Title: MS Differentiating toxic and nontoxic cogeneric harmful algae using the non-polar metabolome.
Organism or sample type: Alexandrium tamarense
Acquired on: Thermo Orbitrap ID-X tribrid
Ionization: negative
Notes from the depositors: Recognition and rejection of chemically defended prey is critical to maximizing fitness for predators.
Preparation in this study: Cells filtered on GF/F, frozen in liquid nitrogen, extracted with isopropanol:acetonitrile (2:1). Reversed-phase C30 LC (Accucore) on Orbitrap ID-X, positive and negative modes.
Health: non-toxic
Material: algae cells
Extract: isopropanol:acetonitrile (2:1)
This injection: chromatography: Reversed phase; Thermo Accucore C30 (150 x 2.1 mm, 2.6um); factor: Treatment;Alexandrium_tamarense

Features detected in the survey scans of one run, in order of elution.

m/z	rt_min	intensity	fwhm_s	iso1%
549.359	4.52	1.2e5	3	-
1393.995	4.52	1.1e5	2	-
293.176	4.54	3.4e5	5	25
997.519	4.54	2.8e5	5	75
862.597	4.54	2.1e5	6	56
1485.102	4.54	1.4e5	4	102
1269.950	4.54	1.2e5	3	72
631.458	4.54	1.1e5	3	-
971.554	4.55	3.4e5	4	70
1297.942	4.55	1.6e5	3	80
815.514	4.55	1.6e5	7	51
1700.255	4.55	1.5e5	3	126
1008.601	4.55	1.2e5	5	63
704.547	4.55	1.0e5	4	-
521.470	4.55	1.0e5	5	-
833.522	4.55	9.8e4	4	-
700.484	4.56	6.3e5	5	-
840.582	4.56	3.2e5	6	61
1600.222	4.56	1.6e5	4	99
788.545	4.57	2.3e5	5	45
239.060	4.57	1.1e5	4	-
501.036	4.57	1.0e5	46	-
566.478	4.58	3.1e5	4	49
675.465	4.58	3.0e5	6	54
1123.731	4.58	2.2e5	4	61
800.590	4.60	3.7e5	4	44
965.493	4.60	1.2e5	4	61
194.988	4.60	1.0e5	3	-
690.492	4.61	4.3e5	4	45
576.499	4.61	2.0e5	4	35
790.532	4.61	1.7e5	4	46
1502.086	4.61	1.6e5	4	147
769.468	4.61	1.5e5	7	-
1041.581	4.61	1.1e5	10	76
887.520	4.62	4.5e5	4	51
1003.619	4.62	1.5e5	4	68
826.563	4.62	1.4e5	6	58
830.563	4.62	1.3e5	3	-
909.517	4.63	2.3e5	4	36
979.508	4.63	1.2e5	4	71
612.476	4.64	3.5e5	4	33
736.483	4.64	3.5e5	4	39
798.610	4.64	3.1e5	6	53
1132.627	4.64	2.1e5	4	67
824.626	4.64	1.8e5	4	55
967.508	4.64	1.8e5	7	-
242.987	4.64	1.0e5	12	-
844.571	4.64	5.0e5	5	51
833.579	4.64	4.2e5	4	50
727.496	4.64	2.6e5	4	39
968.511	4.64	1.9e5	6	-
842.555	4.64	1.9e5	4	58
702.506	4.64	1.3e5	3	-
437.023	4.64	1.3e5	44	-
969.524	4.65	2.8e5	7	70
1135.349	4.66	1.1e5	4	-
604.521	4.67	2.5e5	2	-
702.508	4.67	2.2e5	5	35
1094.650	4.67	2.0e5	6	-
803.528	4.67	1.3e5	4	49
666.531	4.68	4.2e5	4	48
748.514	4.68	1.0e5	6	-
728.524	4.69	1.3e5	6	-
780.521	4.69	1.0e5	6	-
849.573	4.69	9.8e4	6	-
1817.548	4.70	1.5e5	4	95
720.451	4.70	1.3e5	4	-
640.625	4.70	1.2e5	4	-
1168.952	4.70	1.1e5	5	-
1206.039	4.70	1.0e5	3	-
231.932	4.70	1.0e5	12	-
158.975	4.71	4.8e5	3	-
1656.164	4.71	4.1e5	4	134
703.527	4.71	3.6e5	6	52
689.584	4.71	3.1e5	6	46
1095.654	4.71	1.9e5	5	48
748.446	4.71	1.6e5	4	-
1207.042	4.71	1.3e5	2	-
869.590	4.71	1.2e5	5	-
1678.144	4.71	1.2e5	4	87
481.013	4.71	9.8e4	16	-
1242.016	4.72	5.9e5	4	104
1074.621	4.72	4.2e5	7	89
760.504	4.72	4.1e5	6	49
566.478	4.72	2.5e5	4	29
738.417	4.72	2.4e5	4	43
784.496	4.72	2.3e5	5	72
673.521	4.72	2.1e5	5	32
173.435	4.72	2.0e5	6	-
692.547	4.72	1.8e5	5	-
1213.028	4.72	1.8e5	4	-
702.441	4.72	1.6e5	3	-
1170.003	4.72	1.5e5	3	74
798.511	4.72	1.3e5	5	61
656.506	4.72	1.3e5	5	49
1142.608	4.72	1.1e5	7	86
742.530	4.72	1.0e5	4	-
1555.036	4.72	1.0e5	3	117
600.453	4.73	6.1e5	5	32
745.537	4.73	1.7e5	6	58
628.512	4.73	1.7e5	4	-
788.495	4.73	1.5e5	7	-
856.571	4.73	1.5e5	8	49
630.507	4.73	1.2e5	6	55
896.699	4.73	1.1e5	5	-
897.702	4.73	1.1e5	3	-
1365.058	4.74	1.8e5	4	97
1097.880	4.74	1.8e5	4	66
1612.135	4.74	1.6e5	3	110
669.436	4.75	1.5e5	6	54
230.987	4.75	9.9e4	35	-
658.508	4.76	1.7e5	4	-
829.522	4.76	1.1e5	4	-
1391.073	4.76	2.1e5	4	94
1022.628	4.76	1.9e5	4	60
551.034	4.76	1.1e5	11	-
514.460	4.77	3.2e5	5	45
939.911	4.77	2.5e5	4	64
874.642	4.77	1.1e5	4	-
397.369	4.77	1.1e5	8	-
1016.568	4.77	1.1e5	5	-
565.456	4.78	4.5e5	5	41
1161.976	4.78	3.7e5	3	73
867.545	4.78	3.5e5	4	52
789.529	4.78	3.3e5	4	54
1240.021	4.78	2.4e5	4	77
752.516	4.78	2.2e5	3	-
345.104	4.78	2.1e5	8	-
699.476	4.78	2.0e5	4	49
769.547	4.78	1.5e5	8	58
676.448	4.78	1.3e5	4	-
823.483	4.78	1.3e5	5	48
1403.414	4.78	1.1e5	2	-
533.043	4.78	1.0e5	11	-
935.533	4.78	1.0e5	4	-
418.996	4.78	9.9e4	48	-
855.537	4.79	5.8e5	5	52
924.657	4.79	4.8e5	6	67
1010.694	4.79	4.2e5	4	62
709.505	4.79	3.1e5	3	51
676.484	4.79	3.1e5	4	-
913.535	4.79	1.2e5	4	-
433.012	4.79	1.2e5	12	-
754.464	4.79	1.2e5	5	-
640.471	4.79	1.1e5	4	-
745.646	4.79	1.0e5	4	-
985.518	4.79	1.0e5	4	-
1007.612	4.80	4.0e5	7	-
917.544	4.80	3.5e5	3	70
684.524	4.80	3.0e5	4	38
686.477	4.80	2.8e5	4	47
627.465	4.80	2.2e5	4	-
975.956	4.80	2.1e5	3	83
990.602	4.80	2.1e5	4	81
835.538	4.80	1.1e5	4	42
299.099	4.81	4.2e5	9	-
923.525	4.81	2.1e5	4	48
820.317	4.81	1.8e5	4	52
968.511	4.81	1.7e5	3	-
423.007	4.81	1.6e5	47	-
745.468	4.81	1.4e5	4	46
1124.661	4.81	1.2e5	3	58
717.579	4.81	1.0e5	3	-
529.427	4.82	1.4e5	4	-
505.011	4.82	1.2e5	36	-
194.989	4.82	9.9e4	31	-
355.019	4.83	1.8e5	32	-
513.457	4.84	2.0e5	4	-
704.508	4.84	1.9e5	6	52
626.492	4.84	1.9e5	5	36
469.030	4.84	1.5e5	30	-
821.546	4.85	1.9e5	7	38
212.911	4.85	1.8e5	22	-
750.498	4.85	1.4e5	6	35
1067.647	4.85	1.4e5	6	91
591.471	4.85	1.1e5	6	58
703.496	4.85	1.1e5	6	-
601.029	4.85	9.8e4	47	-
637.461	4.86	3.2e5	5	37
248.961	4.86	3.1e5	8	-
401.005	4.86	1.0e5	23	-
950.673	4.87	1.8e5	6	66
903.582	4.88	1.2e5	5	-
747.589	4.88	1.1e5	5	51
593.082	4.90	1.2e5	26	-
830.556	4.91	1.4e5	4	72
606.510	4.93	2.9e5	4	41
738.498	4.93	2.8e5	4	53
1013.550	4.93	2.6e5	4	65
750.529	4.93	2.1e5	4	35
578.514	4.93	1.5e5	2	40
582.510	4.93	1.4e5	5	38
200.859	4.93	1.3e5	8	-
987.534	4.94	5.5e5	7	69
692.508	4.94	4.5e5	4	50
159.975	4.94	4.5e5	5	-
967.508	4.94	3.7e5	4	72
995.539	4.94	2.5e5	4	76
1107.703	4.94	1.8e5	5	80
913.498	4.94	1.7e5	3	42
